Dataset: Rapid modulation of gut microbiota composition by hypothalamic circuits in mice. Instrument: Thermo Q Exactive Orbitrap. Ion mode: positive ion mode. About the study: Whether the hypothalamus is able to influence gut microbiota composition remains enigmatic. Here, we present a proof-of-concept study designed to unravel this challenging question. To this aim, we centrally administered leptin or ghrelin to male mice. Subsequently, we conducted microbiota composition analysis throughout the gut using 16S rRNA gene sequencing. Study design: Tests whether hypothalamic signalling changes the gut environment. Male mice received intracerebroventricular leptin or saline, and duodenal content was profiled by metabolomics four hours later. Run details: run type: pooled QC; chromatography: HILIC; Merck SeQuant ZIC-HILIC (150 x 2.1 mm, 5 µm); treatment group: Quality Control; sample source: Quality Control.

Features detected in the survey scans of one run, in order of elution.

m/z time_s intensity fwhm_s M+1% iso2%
303.173 203 8.6e4 13 - -
242.139 203 5.0e4 23 - -
534.328 203 3.7e4 33 - -
252.159 203 3.6e4 23 - -
150.055 203 2.5e4 42 - -
158.154 203 2.2e4 46 - -
242.150 203 2.2e4 26 - -
320.127 207 3.9e5 13 - -
298.346 207 3.0e5 10 - -
139.050 207 2.7e5 10 - -
207.057 207 1.4e5 13 - -
81.042 207 1.1e5 33 - -
357.213 207 7.2e4 23 - -
227.102 207 4.4e4 46 - -
698.352 207 4.2e4 26 - -
397.244 207 3.3e4 16 - -
189.080 207 3.1e4 170 - -
74.096 210 1.0e6 23 - -
423.198 210 5.8e5 16 22 8
226.081 210 4.4e5 13 - -
240.036 210 3.6e5 20 8 -
190.071 210 3.5e5 13 - -
486.233 210 2.9e5 16 28 -
283.103 210 2.3e5 20 - -
220.100 210 1.7e5 16 - -
176.037 210 9.0e4 16 - -
208.064 210 5.1e4 13 - -
742.537 210 4.4e4 36 63 -
716.520 210 4.4e4 26 - -
715.510 210 3.6e4 23 - -
82.048 213 6.6e5 26 - -
483.297 213 1.4e5 42 - -
272.124 213 1.2e5 16 - -
104.053 213 1.1e5 20 - -
126.066 213 1.1e5 20 - -
240.159 213 9.6e4 13 - -
148.060 213 8.3e4 13 - -
134.027 213 6.4e4 23 - -
168.123 213 5.1e4 78 - -
387.223 213 3.6e4 36 - -
171.138 213 2.3e4 46 - -
353.083 216 7.5e5 16 13 7
83.063 216 5.3e5 20 - -
370.368 216 1.6e5 10 - -
162.128 216 1.4e5 13 - -
454.265 216 7.3e4 16 - -
256.300 216 4.4e4 13 - -
512.267 216 3.6e4 20 - -
302.171 216 3.3e4 23 - -
210.112 216 2.2e4 42 - -
342.336 220 1.1e6 13 - -
180.138 220 5.8e5 16 11 -
366.336 220 5.6e5 13 - -
108.068 220 5.5e5 13 - -
140.071 220 1.7e5 13 - -
690.506 220 1.3e5 36 41 -
145.985 220 1.2e5 199 - -
718.537 220 1.0e5 42 43 -
369.355 220 9.4e4 13 - -
343.197 220 6.9e4 13 - -
331.161 220 6.1e4 16 - -
149.041 220 3.5e4 13 - -
355.339 220 3.1e4 88 - -
548.325 220 2.7e4 20 - -
114.128 220 2.5e4 29 - -
234.079 223 1.1e6 16 10 -
133.061 223 1.0e6 13 - -
464.282 223 5.4e5 46 32 -
154.123 223 4.3e5 16 - -
647.339 223 2.1e5 20 38 -
367.237 223 2.1e5 10 - -
115.050 223 1.8e5 13 - -
251.106 223 1.7e5 16 - -
125.096 223 1.7e5 23 - -
257.113 223 1.6e5 16 - -
154.045 223 1.4e5 13 - -
83.041 223 1.3e5 23 - -
256.263 223 8.2e4 13 - -
131.016 223 8.1e4 16 - -
651.346 223 7.6e4 13 - -
522.286 223 5.8e4 33 - -
151.046 223 5.6e4 20 - -
220.170 223 4.9e4 29 - -
153.053 223 4.7e4 20 - -
497.304 223 3.4e4 16 - -
326.305 223 2.5e4 49 - -
87.063 223 2.2e4 72 - -
152.107 226 3.4e5 23 13 -
306.111 226 1.9e5 16 - -
240.195 226 1.2e5 13 - -
110.060 226 7.3e4 46 - -
228.159 226 2.9e4 52 - -
228.268 229 7.3e5 20 12 -
230.248 229 4.7e5 10 - -
428.388 229 4.3e5 13 29 -
446.224 229 1.3e5 20 - -
369.217 229 5.6e4 13 - -
212.128 229 4.5e4 16 - -
316.186 229 3.5e4 20 - -
286.176 229 3.2e4 16 - -
151.058 229 2.9e4 39 - -
482.293 233 4.8e5 46 - -
414.373 233 4.7e5 10 - -
221.110 233 3.6e5 13 - -
372.347 233 2.0e5 13 - -
83.041 233 2.0e5 16 - -
83.081 233 2.0e5 16 - -
144.175 233 1.9e5 13 - -
178.159 233 1.6e5 13 - -
426.373 233 9.9e4 16 39 -
84.066 233 7.0e4 39 - -
402.198 233 5.5e4 13 - -
498.324 233 4.4e4 20 - -
412.357 233 4.3e4 16 - -
129.331 233 4.0e4 29 - -
534.357 233 3.8e4 16 - -
420.332 233 3.2e4 59 - -
166.097 233 3.2e4 212 - -
390.300 233 2.8e4 29 - -
206.154 233 2.8e4 19 - -
441.340 233 2.3e4 36 - -
208.119 233 2.1e4 29 - -
160.133 233 2.1e4 29 - -
108.068 236 5.5e5 26 - -
430.404 236 5.3e5 13 - -
232.181 236 1.1e5 13 - -
503.315 236 7.3e4 19 - -
326.207 236 6.7e4 16 - -
258.206 236 5.2e4 13 - -
95.063 236 5.0e4 42 - -
183.076 236 3.5e4 26 - -
156.102 236 2.5e4 23 - -
442.229 236 2.3e4 16 - -
132.065 236 2.2e4 42 - -
196.133 239 6.0e4 52 - -
83.071 239 4.5e4 36 - -
83.058 242 3.9e5 42 - -
496.272 242 2.7e5 23 27 -
514.283 242 1.7e5 23 - -
498.288 242 1.4e5 49 - -
562.320 242 6.0e4 13 - -
403.164 242 5.8e4 19 - -
580.243 242 5.5e4 23 - -
211.108 242 3.2e4 42 - -
164.143 242 3.1e4 23 - -
371.192 242 3.0e4 19 - -
132.826 242 2.6e4 13 - -
175.126 246 3.5e5 13 - -
531.327 246 8.8e4 13 - -
545.292 246 5.9e4 16 - -
186.185 246 3.8e4 10 - -
414.234 246 2.2e4 16 - -
155.154 249 1.8e5 16 - -
81.048 249 1.0e5 26 - -
151.087 249 3.1e4 167 - -
601.318 249 2.7e4 13 - -
99.055 249 2.5e4 55 - -
526.264 249 2.3e4 16 - -
99.063 249 2.3e4 19 - -
222.185 252 3.5e5 20 14 -
212.118 252 2.3e5 13 - -
534.309 252 1.9e5 23 35 -
134.060 252 9.5e4 20 - -
788.542 252 3.7e4 29 - -
227.139 252 2.6e4 32 - -
277.201 252 2.1e4 16 - -
312.191 255 7.8e5 16 15 -
180.138 255 4.4e5 13 - -
226.123 255 2.0e5 16 - -
139.050 255 1.8e5 13 - -
326.109 255 1.4e5 13 - -
261.108 255 1.3e5 13 - -
226.144 255 1.3e5 23 - -
513.299 255 1.2e5 16 24 -
375.187 255 1.2e5 16 - -
229.118 255 1.0e5 16 - -
104.053 255 8.4e4 16 - -
387.187 255 7.6e4 13 - -
247.129 255 6.9e4 13 - -
196.112 255 6.4e4 16 - -
144.138 255 5.9e4 16 - -
262.180 255 5.3e4 13 - -
148.060 255 3.7e4 13 - -
149.076 255 3.2e4 20 - -
142.086 255 2.8e4 55 - -
182.139 255 2.4e4 49 - -
190.159 259 8.0e5 13 - -
83.080 259 2.1e5 36 - -
496.326 259 1.5e5 16 - -
155.107 259 1.5e5 16 - -
173.132 259 1.5e5 13 - -
186.222 259 1.3e5 29 - -
792.575 259 1.3e5 20 46 -
165.127 259 1.0e5 13 - -
767.400 259 8.1e4 13 - -
219.097 259 8.0e4 13 - -
103.955 259 7.8e4 140 - -
513.353 259 7.5e4 16 - -
794.588 259 6.4e4 16 - -
244.129 259 5.9e4 13 - -
